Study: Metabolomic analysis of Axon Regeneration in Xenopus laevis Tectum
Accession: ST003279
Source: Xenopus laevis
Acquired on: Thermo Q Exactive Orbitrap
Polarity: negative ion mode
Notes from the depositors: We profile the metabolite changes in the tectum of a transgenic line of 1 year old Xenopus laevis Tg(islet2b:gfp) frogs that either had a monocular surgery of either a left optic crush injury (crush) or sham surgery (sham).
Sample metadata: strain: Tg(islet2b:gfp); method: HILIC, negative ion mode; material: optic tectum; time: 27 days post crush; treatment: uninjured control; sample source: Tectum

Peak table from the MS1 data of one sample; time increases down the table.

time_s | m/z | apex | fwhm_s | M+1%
3 | 128.959 | 3.4e4 | 4 | -
6 | 176.913 | 4.2e4 | 4 | -
6 | 131.915 | 3.1e4 | 5 | -
6 | 161.918 | 2.3e4 | 5 | -
6 | 118.899 | 1.6e4 | 6 | -
6 | 148.894 | 1.5e4 | 7 | -
6 | 87.726 | 5.2e3 | 6 | -
7 | 153.886 | 9.1e3 | 7 | -
9 | 92.006 | 5.1e4 | 4 | -
9 | 257.819 | 5.1e4 | 5 | -
9 | 255.822 | 4.5e4 | 5 | -
9 | 441.682 | 3.7e4 | 5 | -
9 | 439.685 | 3.2e4 | 5 | -
9 | 443.679 | 2.5e4 | 5 | -
9 | 135.970 | 2.3e4 | 4 | -
9 | 93.007 | 2.1e4 | 5 | -
9 | 231.071 | 1.4e4 | 16 | -
9 | 418.081 | 1.3e4 | 10 | -
9 | 137.008 | 1.2e4 | 3 | -
9 | 195.816 | 6.9e3 | 8 | -
9 | 789.536 | 6.8e3 | 13 | -
9 | 209.004 | 4.7e3 | 4 | -
9 | 238.093 | 4.2e3 | 7 | -
9 | 236.081 | 4.0e3 | 15 | -
10 | 224.983 | 2.3e4 | 4 | -
10 | 148.952 | 2.0e4 | 7 | -
10 | 84.989 | 2.0e4 | 5 | -
10 | 345.184 | 1.7e4 | 13 | -
10 | 187.860 | 1.5e4 | 5 | -
10 | 159.868 | 1.3e4 | 3 | -
10 | 321.103 | 6.0e3 | 16 | -
13 | 138.859 | 3.8e4 | 5 | -
15 | 105.959 | 5.8e4 | 14 | -
15 | 68.994 | 4.1e4 | 7 | -
15 | 241.758 | 8.7e3 | 9 | -
15 | 180.878 | 6.6e3 | 8 | -
15 | 131.035 | 4.5e3 | 6 | -
15 | 112.997 | 3.6e3 | 13 | -
16 | 198.808 | 7.3e4 | 8 | -
16 | 441.682 | 6.4e4 | 8 | -
